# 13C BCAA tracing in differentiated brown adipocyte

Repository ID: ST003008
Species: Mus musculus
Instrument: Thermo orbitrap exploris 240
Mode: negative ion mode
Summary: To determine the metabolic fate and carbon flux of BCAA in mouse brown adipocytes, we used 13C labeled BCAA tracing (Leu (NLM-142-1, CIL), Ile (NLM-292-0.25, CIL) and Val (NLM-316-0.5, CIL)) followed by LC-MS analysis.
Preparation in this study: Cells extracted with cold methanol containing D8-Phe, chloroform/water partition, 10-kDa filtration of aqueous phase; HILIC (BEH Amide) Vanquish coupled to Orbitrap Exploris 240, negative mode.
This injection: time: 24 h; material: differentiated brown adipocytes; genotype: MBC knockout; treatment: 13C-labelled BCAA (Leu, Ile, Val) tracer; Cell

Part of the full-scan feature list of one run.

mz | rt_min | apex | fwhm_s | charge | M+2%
251.0402 | 3.45 | 1.0e5 | 7 | - | -
500.9877 | 3.45 | 9.1e4 | 18 | - | -
463.9880 | 3.45 | 7.7e4 | 16 | - | -
383.4842 | 3.45 | 7.2e4 | 17 | - | -
498.9906 | 3.46 | 2.2e5 | 18 | - | -
356.9825 | 3.46 | 1.9e5 | 19 | - | -
697.3302 | 3.46 | 9.3e4 | 18 | - | -
327.4860 | 3.47 | 1.4e5 | 16 | - | -
496.9936 | 3.47 | 9.5e4 | 17 | - | -
837.0085 | 3.49 | 1.4e5 | 19 | - | -
273.0749 | 3.49 | 8.9e4 | 8 | - | -
835.0118 | 3.49 | 6.8e4 | 21 | - | -
157.0273 | 3.50 | 1.1e6 | 6 | 1 | 35
288.0858 | 3.50 | 8.4e5 | 11 | 1 | -
694.0016 | 3.50 | 1.6e5 | 20 | - | -
784.3380 | 3.50 | 1.0e5 | 20 | - | -
224.0280 | 3.50 | 9.2e4 | 8 | - | -
195.0301 | 3.50 | 9.1e4 | 8 | - | -
697.9958 | 3.50 | 6.8e4 | 21 | - | -
225.0244 | 3.51 | 3.6e5 | 7 | - | -
181.0718 | 3.51 | 2.8e5 | 7 | - | -
121.0507 | 3.51 | 1.2e5 | 7 | - | -
785.0038 | 3.51 | 1.0e5 | 20 | - | -
221.0840 | 3.51 | 7.3e4 | 8 | - | -
695.9990 | 3.53 | 1.5e5 | 19 | - | -
302.0664 | 3.54 | 9.5e5 | 7 | 1 | 34
692.6704 | 3.54 | 8.1e4 | 19 | - | -
837.5074 | 3.56 | 1.2e5 | 10 | 1 | -
290.0829 | 3.57 | 2.9e5 | 10 | - | -
836.6755 | 3.57 | 1.7e5 | 18 | 1 | -
839.3382 | 3.57 | 1.3e5 | 20 | - | -
136.8632 | 3.57 | 8.2e4 | 5 | - | -
207.0800 | 3.57 | 8.0e4 | 3 | - | -
174.9642 | 3.58 | 1.3e5 | 12 | - | -
170.9855 | 3.60 | 2.3e5 | 4 | - | -
837.3412 | 3.60 | 1.6e5 | 20 | - | -
134.8662 | 3.60 | 1.0e5 | 12 | - | -
836.5094 | 3.60 | 9.6e4 | 16 | - | -
172.9825 | 3.60 | 8.4e4 | 4 | - | -
177.9985 | 3.60 | 7.1e4 | 9 | - | -
188.9516 | 3.61 | 9.8e5 | 12 | 1 | 68
176.0387 | 3.61 | 9.0e5 | 4 | - | -
179.0488 | 3.61 | 1.8e5 | 3 | - | -
252.9417 | 3.61 | 1.4e5 | 10 | - | -
696.6650 | 3.61 | 1.2e5 | 20 | - | -
135.0759 | 3.63 | 6.0e5 | 12 | - | -
120.0569 | 3.63 | 3.3e5 | 14 | - | -
134.8649 | 3.63 | 2.0e5 | 12 | - | -
198.9545 | 3.63 | 2.0e5 | 8 | - | -
136.8633 | 3.63 | 9.3e4 | 5 | - | -
218.1035 | 3.63 | 7.6e4 | 8 | - | -
144.9618 | 3.63 | 7.3e4 | 12 | - | -
839.5050 | 3.63 | 7.2e4 | 6 | 1 | -
208.1286 | 3.64 | 9.2e5 | 6 | 1 | -
128.0354 | 3.64 | 4.1e5 | 7 | - | -
132.8679 | 3.64 | 3.8e5 | 12 | - | -
117.0194 | 3.64 | 2.9e5 | 32 | - | -
116.0354 | 3.64 | 2.5e5 | 7 | - | -
112.9993 | 3.64 | 1.9e5 | 7 | - | -
118.9926 | 3.64 | 1.8e5 | 13 | - | -
202.1080 | 3.64 | 1.7e5 | 6 | - | -
88.0040 | 3.64 | 1.5e5 | 7 | - | -
165.0193 | 3.64 | 1.5e5 | 6 | - | -
330.9191 | 3.64 | 1.4e5 | 10 | 1 | 42
205.0289 | 3.64 | 1.3e5 | 4 | - | -
192.9456 | 3.64 | 1.1e5 | 12 | - | -
212.9792 | 3.64 | 9.8e4 | 14 | - | -
102.0197 | 3.64 | 9.4e4 | 6 | - | -
145.0507 | 3.64 | 7.1e4 | 7 | - | -
162.9824 | 3.65 | 6.3e5 | 12 | - | -
156.9123 | 3.65 | 4.2e5 | 11 | - | -
75.0088 | 3.65 | 3.6e5 | 13 | - | -
137.0357 | 3.65 | 1.9e5 | 4 | - | -
168.9894 | 3.65 | 1.8e5 | 9 | - | -
158.9092 | 3.65 | 8.0e4 | 12 | - | -
118.0511 | 3.65 | 7.7e4 | 11 | - | -
131.0350 | 3.65 | 7.7e4 | 8 | - | -
182.9301 | 3.67 | 8.4e5 | 2 | - | -
134.8947 | 3.67 | 6.6e5 | 5 | - | -
99.0281 | 3.67 | 4.7e5 | 6 | - | -
358.1271 | 3.67 | 4.7e5 | 6 | - | -
167.8367 | 3.67 | 3.9e5 | 5 | - | -
155.9112 | 3.67 | 3.6e5 | 3 | - | -
332.0593 | 3.67 | 3.3e5 | 3 | - | -
170.0239 | 3.67 | 3.3e5 | 6 | - | -
323.0403 | 3.67 | 3.2e5 | 4 | 1 | 21
251.0807 | 3.67 | 3.0e5 | 3 | - | -
108.9020 | 3.67 | 2.7e5 | 3 | - | -
303.0855 | 3.67 | 2.7e5 | 4 | - | -
290.0632 | 3.67 | 2.4e5 | 6 | 1 | -
157.9082 | 3.67 | 2.4e5 | 3 | - | -
136.8917 | 3.67 | 2.0e5 | 6 | - | -
110.8991 | 3.67 | 1.9e5 | 3 | - | -
165.8374 | 3.67 | 1.8e5 | 4 | - | -
137.9867 | 3.67 | 1.8e5 | 5 | - | -
96.9221 | 3.67 | 1.8e5 | 4 | - | -
267.0909 | 3.67 | 1.6e5 | 3 | - | -
128.9992 | 3.67 | 1.4e5 | 3 | - | -
367.0117 | 3.67 | 1.4e5 | 4 | - | -
360.1240 | 3.67 | 1.4e5 | 7 | - | -
334.0563 | 3.67 | 1.3e5 | 4 | - | -
160.9355 | 3.67 | 1.3e5 | 3 | - | -
172.0210 | 3.67 | 1.3e5 | 4 | - | -
171.8318 | 3.67 | 1.2e5 | 3 | - | -
214.0207 | 3.67 | 1.2e5 | 4 | - | -
158.9106 | 3.67 | 1.2e5 | 12 | - | -
148.8638 | 3.67 | 1.0e5 | 3 | - | -
130.9963 | 3.67 | 1.0e5 | 3 | - | -
253.0777 | 3.67 | 9.6e4 | 4 | - | -
305.0825 | 3.67 | 9.5e4 | 2 | - | -
228.0282 | 3.67 | 9.1e4 | 10 | - | -
287.0905 | 3.67 | 8.7e4 | 3 | - | -
281.2488 | 3.67 | 8.6e4 | 12 | - | -
160.9076 | 3.67 | 8.6e4 | 7 | - | -
192.0303 | 3.67 | 8.2e4 | 27 | - | -
164.0717 | 3.67 | 7.7e4 | 11 | - | -
135.8949 | 3.67 | 7.3e4 | 7 | - | -
190.0371 | 3.68 | 9.1e5 | 11 | 1 | -
215.0143 | 3.68 | 5.9e5 | 5 | 1 | -
255.2331 | 3.68 | 4.9e5 | 55 | - | -
129.0558 | 3.68 | 4.6e5 | 6 | - | -
211.9467 | 3.68 | 3.6e5 | 3 | - | -
202.0724 | 3.68 | 3.2e5 | 4 | - | -
210.9499 | 3.68 | 2.9e5 | 4 | - | -
158.0492 | 3.68 | 2.6e5 | 4 | - | -
365.0148 | 3.68 | 2.6e5 | 5 | - | -
258.0555 | 3.68 | 1.5e5 | 7 | 1 | -
287.0635 | 3.68 | 1.4e5 | 7 | - | -
171.8887 | 3.68 | 1.1e5 | 4 | - | -
272.0544 | 3.68 | 1.1e5 | 6 | - | -
173.8857 | 3.68 | 1.1e5 | 3 | - | -
150.8867 | 3.68 | 1.1e5 | 3 | - | -
223.0218 | 3.68 | 1.0e5 | 4 | - | -
194.0571 | 3.68 | 8.9e4 | 23 | - | -
245.0799 | 3.68 | 8.7e4 | 6 | - | -
462.2989 | 3.68 | 8.2e4 | 4 | - | -
329.0388 | 3.68 | 6.8e4 | 5 | - | -
197.0569 | 3.68 | 6.7e4 | 17 | - | -
119.9471 | 3.69 | 6.9e5 | 12 | - | -
436.2833 | 3.69 | 6.1e5 | 6 | 1 | -
111.0201 | 3.69 | 5.8e5 | 44 | - | -
245.1524 | 3.69 | 5.6e5 | 3 | - | -
204.0756 | 3.69 | 5.3e5 | 4 | - | -
202.0851 | 3.69 | 3.2e5 | 9 | - | -
202.0730 | 3.69 | 3.0e5 | 5 | - | -
240.0362 | 3.69 | 2.6e5 | 7 | - | -
283.2644 | 3.69 | 2.4e5 | 47 | 1 | -
159.0299 | 3.69 | 2.3e5 | 4 | - | -
240.1357 | 3.69 | 2.2e5 | 3 | - | -
180.0311 | 3.69 | 1.9e5 | 3 | - | -
253.0328 | 3.69 | 1.7e5 | 17 | - | -
350.0587 | 3.69 | 1.6e5 | 15 | 1 | -
392.0338 | 3.69 | 1.5e5 | 4 | - | -
203.0861 | 3.69 | 1.4e5 | 6 | - | -
198.9078 | 3.69 | 1.0e5 | 6 | - | -
177.9056 | 3.69 | 9.6e4 | 7 | - | -
199.0590 | 3.69 | 9.2e4 | 3 | - | -
300.1205 | 3.69 | 9.0e4 | 3 | - | -
202.0886 | 3.69 | 7.3e4 | 7 | - | -
222.9644 | 3.69 | 7.1e4 | 4 | - | -
135.9210 | 3.69 | 6.9e4 | 12 | - | -
202.0739 | 3.71 | 3.9e5 | 4 | - | -
385.1462 | 3.71 | 2.2e5 | 6 | - | -
202.0868 | 3.71 | 1.7e5 | 7 | - | -
182.9887 | 3.71 | 1.2e5 | 45 | - | -
171.8320 | 3.71 | 1.1e5 | 3 | - | -
160.0438 | 3.71 | 9.1e4 | 4 | - | -
521.2614 | 3.71 | 8.4e4 | 3 | - | -
204.9245 | 3.71 | 7.6e4 | 14 | - | -
177.0404 | 3.72 | 1.2e5 | 14 | - | -
382.1718 | 3.72 | 1.1e5 | 5 | - | -
256.2364 | 3.72 | 8.4e4 | 62 | - | -
580.3626 | 3.72 | 8.0e4 | 7 | - | -
199.0379 | 3.73 | 1.8e5 | 7 | - | -
173.9866 | 3.73 | 1.2e5 | 3 | - | -
356.1031 | 3.73 | 8.9e4 | 28 | - | -
275.1252 | 3.73 | 7.6e4 | 6 | - | -
181.0504 | 3.75 | 4.0e5 | 4 | - | -
223.0824 | 3.75 | 3.5e5 | 7 | 1 | -
157.0367 | 3.75 | 3.2e5 | 4 | - | -
74.0247 | 3.75 | 2.2e5 | 13 | - | -
220.0650 | 3.75 | 2.2e5 | 7 | - | -
230.0404 | 3.75 | 1.1e5 | 5 | - | -
162.9399 | 3.75 | 8.8e4 | 30 | - | -
155.0018 | 3.76 | 5.9e5 | 41 | - | -
228.0434 | 3.76 | 3.6e5 | 5 | - | -
250.0254 | 3.76 | 2.7e5 | 5 | - | -
255.0624 | 3.76 | 2.7e5 | 4 | - | -
277.0444 | 3.76 | 2.0e5 | 4 | - | -
106.0411 | 3.76 | 1.4e5 | 27 | - | -
252.0224 | 3.76 | 9.5e4 | 4 | - | -
554.3472 | 3.79 | 3.0e5 | 8 | - | -
266.0284 | 3.79 | 1.7e5 | 4 | - | -
239.0094 | 3.79 | 1.3e5 | 5 | - | -
277.1399 | 3.79 | 7.7e4 | 3 | - | -
103.0401 | 3.80 | 5.4e5 | 5 | 1 | -
106.0502 | 3.80 | 4.1e5 | 5 | - | -
105.0468 | 3.80 | 2.3e5 | 5 | - | -
107.0535 | 3.80 | 1.2e5 | 5 | - | -
163.0513 | 3.80 | 1.0e5 | 6 | - | -
